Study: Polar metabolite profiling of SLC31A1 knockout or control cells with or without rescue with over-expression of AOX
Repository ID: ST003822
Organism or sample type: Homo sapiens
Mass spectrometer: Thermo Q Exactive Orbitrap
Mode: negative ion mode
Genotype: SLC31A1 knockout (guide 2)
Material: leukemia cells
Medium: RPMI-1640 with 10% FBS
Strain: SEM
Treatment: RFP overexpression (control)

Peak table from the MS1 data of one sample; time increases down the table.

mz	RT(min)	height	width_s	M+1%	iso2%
124.988	12.91	8.9e4	20	-	-
73.030	12.94	1.9e5	22	-	-
379.016	12.96	8.2e4	14	-	-
659.094	13.04	1.4e5	14	28	-
153.990	13.04	7.8e4	11	-	-
317.016	13.04	7.5e4	31	-	-
307.031	13.07	4.7e5	17	13	-
365.037	13.07	1.6e5	17	14	-
292.978	13.09	1.6e5	17	-	-
140.983	13.09	1.4e5	14	-	-
293.052	13.11	1.3e5	16	-	-
72.993	13.12	1.4e5	32	-	-
370.956	13.12	1.2e5	23	-	-
153.991	13.14	7.4e4	15	-	-
367.053	13.17	2.5e5	29	15	4
257.982	13.19	1.2e5	3	-	-
343.031	13.19	1.1e5	22	-	-
319.031	13.27	5.3e5	23	14	-
419.048	13.27	4.9e5	23	16	-
112.988	13.27	3.3e5	175	-	-
373.042	13.27	2.9e5	20	14	-
265.020	13.27	9.7e4	15	-	-
487.073	13.29	1.0e5	17	25	-
345.059	13.30	1.4e5	14	-	-
240.052	13.35	5.9e5	11	13	-
342.045	13.35	5.1e5	13	11	-
159.528	13.35	2.2e5	11	15	-
216.052	13.35	2.0e5	14	-	-
146.046	13.35	9.7e4	31	-	-
286.021	13.35	8.9e4	14	-	-
172.062	13.35	8.8e4	15	-	-
364.028	13.37	1.1e5	11	-	-
289.021	13.38	4.4e5	14	10	-
110.025	13.38	3.7e5	258	-	-
197.010	13.38	2.9e5	28	-	-
227.020	13.38	2.2e5	32	-	-
437.058	13.38	1.9e5	20	-	-
663.117	13.38	8.7e4	8	26	-
284.041	13.38	8.7e4	11	-	-
355.052	13.40	1.1e5	12	18	-
275.041	13.42	1.5e6	17	11	2
435.079	13.42	2.5e5	60	20	-
433.063	13.42	2.3e5	56	20	-
479.069	13.43	2.2e5	81	23	-
335.063	13.43	1.2e5	18	-	-
331.031	13.48	3.5e5	80	-	-
273.026	13.50	1.8e5	23	10	-
259.010	13.61	2.4e5	13	12	-
349.031	13.61	8.8e4	22	-	-
359.026	13.63	7.5e4	14	-	-
153.113	13.66	7.8e4	22	-	-
285.026	13.69	1.9e5	19	-	-
393.032	13.69	1.3e5	17	16	-
129.020	13.74	1.3e6	65	-	-
442.933	13.74	8.0e4	19	23	-
395.048	13.76	7.7e4	17	15	-
370.042	13.76	8.3e4	17	-	-
271.010	13.79	2.0e5	15	-	-
359.063	13.86	9.9e4	29	-	-
541.068	13.89	1.3e5	17	-	-
276.045	13.94	8.1e4	14	19	-
89.025	14.02	9.0e5	79	-	-
257.982	14.04	8.0e4	5	-	-
214.000	14.05	3.8e5	101	-	-
254.982	14.07	1.6e5	15	-	-
178.060	14.07	1.3e5	25	-	-
131.083	14.10	6.9e5	22	6	-
195.087	14.10	2.7e5	26	-	-
170.010	14.10	1.4e5	127	-	-
235.079	14.10	8.4e4	26	-	-
369.199	14.10	8.2e4	17	12	-
183.113	14.12	7.9e5	23	-	-
205.095	14.12	7.8e4	25	-	-
116.929	14.15	3.1e5	80	-	-
174.108	14.15	1.7e5	23	-	-
138.094	14.15	1.5e5	22	-	-
445.063	14.15	1.0e5	23	-	-
194.906	14.20	2.8e5	96	-	-
257.982	14.40	9.2e4	5	-	-
507.064	14.48	1.1e5	40	25	-
417.069	14.51	1.4e5	99	-	-
373.042	14.51	1.2e5	16	15	-
254.982	14.51	9.1e4	17	-	-
384.004	14.54	7.8e4	11	-	-
322.981	14.61	1.1e5	27	-	-
213.982	14.64	4.7e5	25	-	-
212.973	14.67	9.8e4	15	-	-
167.976	14.67	8.2e4	17	-	-
366.971	14.69	1.2e5	23	-	-
378.989	14.69	1.2e5	20	-	-
168.984	14.69	1.1e5	25	-	-
198.955	14.72	1.2e5	262	-	-
432.943	14.74	8.3e4	18	20	-
444.948	14.76	9.9e4	20	-	-
275.041	14.79	1.4e5	15	16	-
238.892	14.79	7.5e4	20	-	-
258.921	14.95	1.8e5	212	-	-
289.057	14.95	8.9e4	12	-	-
503.049	15.02	1.0e5	14	-	-
145.014	15.10	1.3e6	175	-	-
129.020	15.10	1.1e6	29	-	-
128.035	15.10	9.1e5	28	-	-
141.002	15.10	1.6e5	19	-	-
228.999	15.10	1.3e5	14	-	-
382.966	15.10	1.0e5	23	18	-
335.008	15.12	1.4e5	21	-	-
479.069	15.12	1.2e5	37	-	-
129.020	15.36	1.1e6	59	-	-
89.025	15.36	8.2e5	20	-	-
363.978	15.51	1.8e5	20	-	-
128.035	15.57	7.8e5	11	-	-
406.903	15.65	1.4e5	152	-	-
135.945	15.65	8.7e4	282	-	-
298.914	15.73	8.2e4	179	18	-
381.988	15.75	1.0e5	16	22	-
89.025	15.85	7.3e5	25	-	-
80.965	15.85	6.0e5	20	-	-
127.004	15.85	4.6e5	8	-	-
96.970	15.88	3.4e5	34	-	-
232.925	15.98	1.4e5	106	-	-
533.059	16.03	7.5e4	17	-	-
75.009	16.04	3.6e5	40	-	-
88.004	16.09	2.6e5	14	-	-
128.035	16.19	8.4e5	30	-	-
127.004	16.19	4.4e5	9	-	-
119.035	16.19	7.9e4	17	-	-
96.970	16.22	3.2e5	19	-	-
166.055	16.24	1.1e5	344	-	-
357.011	16.37	7.4e4	17	-	-
154.948	16.40	2.9e5	222	-	-
173.958	16.40	7.7e4	162	-	-
172.958	16.42	7.1e5	226	-	-
128.035	16.48	7.8e5	6	-	-
328.926	16.48	2.1e5	170	-	-
96.977	16.48	1.2e5	9	-	-
127.004	16.58	4.4e5	31	-	-
128.035	16.73	8.0e5	17	-	-
89.024	16.76	7.3e5	22	-	-
91.022	16.79	4.2e5	16	-	-
250.948	16.86	1.6e5	151	-	-
99.009	16.89	5.1e5	16	-	-
89.024	16.92	6.9e5	20	-	-
127.004	16.92	4.0e5	11	-	-
76.970	16.99	2.9e5	6	-	-
99.009	17.02	4.7e5	28	-	-
128.035	17.05	8.4e5	20	-	-
127.004	17.05	4.8e5	5	-	-
75.009	17.12	3.3e5	36	-	-
314.886	17.15	9.3e4	132	-	-
127.004	17.23	3.9e5	9	-	-
94.993	17.23	2.4e5	126	-	-
365.994	17.23	1.2e5	22	21	-
254.919	17.25	9.9e4	79	-	-
154.960	17.28	1.0e5	149	-	-
180.958	17.28	1.0e5	132	-	-
127.004	17.30	4.3e5	9	-	-
172.971	17.33	1.1e5	135	-	-
204.914	17.33	9.4e4	65	-	-
244.906	17.43	9.8e4	44	-	-
89.024	17.46	6.8e5	6	-	-
99.009	17.46	4.3e5	6	-	-
88.004	17.46	2.8e5	46	-	-
94.993	17.46	2.5e5	27	-	-
310.878	17.51	9.1e4	19	-	-
350.871	17.53	8.4e4	9	-	-
416.842	17.53	7.7e4	8	-	-
128.035	17.56	9.0e5	20	-	-
99.009	17.56	4.9e5	118	-	-
127.004	17.56	4.7e5	6	-	-
80.965	17.59	6.5e5	140	-	-
87.045	17.62	8.5e4	340	-	-
145.014	17.64	7.3e5	18	-	-
120.972	17.64	1.2e5	66	-	-
119.035	17.64	9.2e4	20	-	-
150.962	17.69	2.0e5	6	-	-
122.963	17.69	1.3e5	6	-	-
838.397	17.69	1.1e5	6	-	-
129.019	17.72	8.8e5	16	-	-
110.025	17.72	3.2e5	212	-	-
200.958	17.72	1.2e5	9	-	-
84.991	17.72	8.7e4	9	-	-
232.925	17.72	7.3e4	5	-	-
350.930	17.73	7.9e4	7	-	-
162.952	17.74	3.8e5	9	-	-
366.971	17.74	7.9e4	4	-	-
580.315	17.74	7.8e4	6	-	-
91.638	17.76	1.8e5	19	-	-
188.930	17.76	1.7e5	9	-	-
112.988	17.76	1.7e5	6	-	-
86.025	17.76	9.6e4	285	-	-
82.975	17.79	6.5e5	10	-	-
162.967	17.79	3.8e5	9	-	-
227.022	17.79	2.1e5	14	-	-
146.987	17.79	1.7e5	7	-	-
860.387	17.79	1.3e5	7	-	-
228.838	17.79	1.3e5	9	-	-
460.825	17.79	9.3e4	11	-	-
246.898	17.81	4.2e5	23	-	-
211.953	17.81	2.0e5	22	-	-
754.423	17.81	1.8e5	6	-	-
222.927	17.81	1.0e5	9	-	-
614.305	17.81	9.7e4	7	-	-
76.200	17.81	7.9e4	7	-	-
402.373	17.81	7.8e4	8	-	-
402.884	17.84	4.3e5	28	-	-
228.923	17.84	4.3e5	28	-	-
150.963	17.84	3.5e5	32	-	-
228.841	17.84	2.0e5	13	-	-
182.923	17.84	1.7e5	13	-	-
100.002	17.84	1.6e5	10	-	-
228.917	17.84	1.6e5	9	-	-
140.934	17.84	1.5e5	19	-	-
354.893	17.84	1.1e5	6	-	-
83.726	17.84	1.1e5	23	-	-
229.966	17.84	9.5e4	3	-	-
70.312	17.84	9.5e4	15	-	-
697.110	17.84	8.5e4	6	-	-
613.803	17.86	1.1e6	22	34	-
400.924	17.86	2.5e5	25	-	-
144.976	17.86	1.5e6	43	-	-
579.812	17.86	1.1e6	19	14	-
230.936	17.86	1.1e6	28	-	-
124.002	17.86	5.3e5	38	-	-
686.282	17.86	5.1e5	18	-	-
560.318	17.86	4.6e5	16	-	-
654.792	17.86	4.4e5	16	-	-
190.944	17.86	4.4e5	31	-	-
111.009	17.86	4.2e5	19	-	-
162.905	17.86	2.4e5	9	-	-
122.025	17.86	1.8e5	9	-	-
182.005	17.86	1.7e5	18	-	-
683.778	17.86	1.3e5	20	-	-
360.895	17.86	1.3e5	18	-	-
73.978	17.86	9.7e4	9	-	-
101.989	17.86	9.5e4	16	-	-
81.991	17.86	8.8e4	6	-	-
295.907	17.88	1.5e6	26	-	-
295.406	17.88	5.1e5	16	-	-
666.283	17.88	5.0e5	18	86	-
613.302	17.88	4.6e5	22	-	-
683.444	17.88	3.9e5	19	-	-
620.816	17.88	2.8e5	10	-	-
400.814	17.88	2.2e5	25	-	-
334.855	17.88	2.0e5	26	-	-
228.909	17.88	1.8e5	29	-	-
294.877	17.88	1.5e5	25	-	-
580.314	17.88	1.5e5	15	103	-
206.950	17.89	1.1e6	35	-	-
190.955	17.89	1.0e6	34	-	-
296.908	17.89	7.3e5	23	19	-
838.064	17.89	5.9e5	19	-	-
754.088	17.89	5.7e5	19	-	-
719.266	17.89	5.6e5	21	-	-
180.926	17.89	5.0e5	23	-	-
352.863	17.89	3.9e5	21	-	-
167.961	17.89	3.2e5	32	-	-
696.776	17.89	3.1e5	13	-	-
706.784	17.89	3.1e5	15	-	-
845.231	17.89	3.1e5	15	-	-
400.841	17.89	2.9e5	6	-	-
392.856	17.89	2.7e5	18	-	-
489.854	17.89	1.8e5	18	-	-
220.919	17.89	1.7e5	16	-	-
694.805	17.89	1.6e5	19	-	-
574.821	17.89	1.5e5	25	-	-
587.853	17.89	1.5e5	9	-	-
984.180	17.89	1.3e5	6	-	-
383.889	17.89	1.2e5	15	-	-
334.734	17.89	9.7e4	8	-	-
73.727	17.89	8.2e4	19	-	-
305.920	17.91	1.2e5	18	-	-
253.927	17.91	1.5e6	28	-	-
399.885	17.91	1.5e6	23	-	-
844.729	17.91	1.4e6	19	-	-
482.871	17.91	1.3e6	22	-	-
453.851	17.91	1.3e6	22	11	-
877.714	17.91	1.2e6	20	-	-
227.948	17.91	1.2e6	28	-	-
908.712	17.91	1.2e6	23	-	-
82.975	17.91	9.5e5	15	-	-
897.710	17.91	9.4e5	22	-	-
802.743	17.91	9.3e5	19	-	-
362.892	17.91	7.9e5	19	-	-
767.419	17.91	7.7e5	13	-	-
864.725	17.91	7.4e5	19	28	30
950.694	17.91	6.2e5	16	-	-
772.250	17.91	6.1e5	16	64	-
547.828	17.91	5.5e5	23	49	-
983.679	17.91	5.3e5	19	-	-
588.837	17.91	4.7e5	18	-	-
508.836	17.91	4.7e5	16	-	-
970.690	17.91	4.7e5	22	-	-
286.891	17.91	4.4e5	23	-	-
873.384	17.91	3.9e5	19	-	-
243.979	17.91	3.8e5	26	-	-
334.918	17.91	3.5e5	23	-	-
334.876	17.91	3.2e5	28	-	-
878.216	17.91	2.8e5	12	-	-
449.861	17.91	2.6e5	13	-	-
567.832	17.91	2.6e5	12	-	-
79.865	17.91	2.5e5	6	-	-
726.781	17.91	2.4e5	15	-	-
931.196	17.91	2.4e5	9	-	-
388.888	17.91	2.3e5	10	-	-
138.999	17.91	2.2e5	25	-	-
692.786	17.91	2.2e5	20	-	-
600.817	17.91	2.2e5	7	-	-
803.075	17.91	2.1e5	6	-	-
832.746	17.91	2.1e5	9	-	-
840.764	17.91	2.0e5	10	-	-
628.831	17.91	2.0e5	14	-	-
103.413	17.91	1.9e5	9	-	-
387.879	17.91	1.9e5	7	-	-
229.025	17.91	1.9e5	22	-	-
315.402	17.91	1.8e5	12	-	-
498.819	17.91	1.7e5	12	-	-
288.888	17.91	1.5e5	19	-	-
257.922	17.91	1.4e5	4	-	-
648.121	17.91	1.3e5	12	-	-
441.894	17.91	1.3e5	9	-	-
85.029	17.91	1.2e5	6	-	-
199.955	17.91	1.1e5	15	-	-
82.087	17.91	1.1e5	13	-	-
85.752	17.91	1.1e5	10	-	-
285.006	17.91	9.6e4	16	-	-
295.040	17.91	9.5e4	14	-	-
285.991	17.91	8.9e4	13	-	-
375.923	17.93	4.6e5	25	-	-
187.956	17.93	1.6e6	31	-	-
140.978	17.93	1.4e6	28	-	-
758.760	17.93	1.3e6	20	25	-
441.864	17.93	9.8e5	23	-	-
272.922	17.93	9.0e5	29	-	-
164.964	17.93	8.8e5	31	-	-
789.409	17.93	7.7e5	19	-	-
522.863	17.93	6.3e5	22	-	-
739.262	17.93	5.8e5	19	-	-
237.932	17.93	4.2e5	22	-	-
571.822	17.93	2.4e5	13	-	-
458.827	17.93	2.0e5	21	-	-
823.746	17.93	1.5e5	7	-	-
394.853	17.93	1.1e5	22	-	-
229.966	17.93	9.2e4	6	-	-
335.061	17.93	8.7e4	27	-	-
401.370	17.95	1.3e6	22	-	-
480.853	17.95	8.7e5	23	-	-
336.901	17.95	8.4e5	26	-	-
349.390	17.95	1.1e5	12	-	-
368.385	17.96	1.2e6	23	-	-
312.915	17.96	1.1e6	23	-	-
164.978	17.96	1.1e6	35	-	-
163.964	17.96	1.0e6	32	-	-
189.943	17.96	7.9e5	31	-	-
343.897	17.96	6.8e5	20	-	-
860.053	17.96	5.6e5	16	-	-
163.994	17.96	5.0e5	32	-	-
244.963	17.96	4.9e5	16	-	-
633.298	17.96	4.7e5	18	93	-
481.888	17.96	3.9e5	18	-	-
91.639	17.96	3.5e5	19	-	-
825.232	17.96	3.4e5	22	-	-
122.972	17.96	2.5e5	7	-	-
162.905	17.96	2.5e5	15	-	-
188.949	17.96	2.3e5	9	-	-
335.398	17.96	2.1e5	7	-	-
378.886	17.96	1.7e5	19	-	-
698.277	17.96	1.6e5	19	-	-
116.963	17.96	1.4e5	25	-	-
898.712	17.96	1.4e5	7	-	-
645.293	17.96	1.3e5	16	-	-
306.922	17.96	1.3e5	39	-	-
684.112	17.96	1.3e5	6	-	-
354.860	17.96	1.2e5	11	-	-
72.535	17.96	1.2e5	7	-	-
242.946	17.96	9.4e4	21	-	-
262.919	17.96	7.9e4	9	-	-
352.946	17.96	7.9e4	6	-	-
277.925	17.98	1.0e6	24	-	-
465.856	17.98	7.3e5	23	-	-
296.920	17.98	7.1e5	30	-	-
442.866	17.98	6.0e5	23	-	-
484.851	17.98	5.9e5	22	-	-
468.856	17.98	4.4e5	19	-	-
505.848	17.98	3.4e5	18	-	-
408.884	17.98	3.1e5	16	-	-
311.939	17.98	1.4e5	7	-	-
611.816	17.98	7.5e4	16	-	-
96.988	17.98	1.4e6	34	-	-
184.968	17.98	1.3e6	37	-	-
402.872	17.98	9.3e5	25	11	-
171.961	17.98	7.4e5	31	-	-
931.698	17.98	5.9e5	20	34	-
732.095	17.98	5.7e5	12	-	-
792.247	17.98	4.4e5	15	60	-
270.929	17.98	4.1e5	25	-	-
134.973	17.98	3.7e5	32	-	-
673.800	17.98	3.3e5	15	-	-
779.765	17.98	3.0e5	7	-	-
156.955	17.98	2.9e5	26	-	-
225.969	17.98	2.8e5	11	-	-
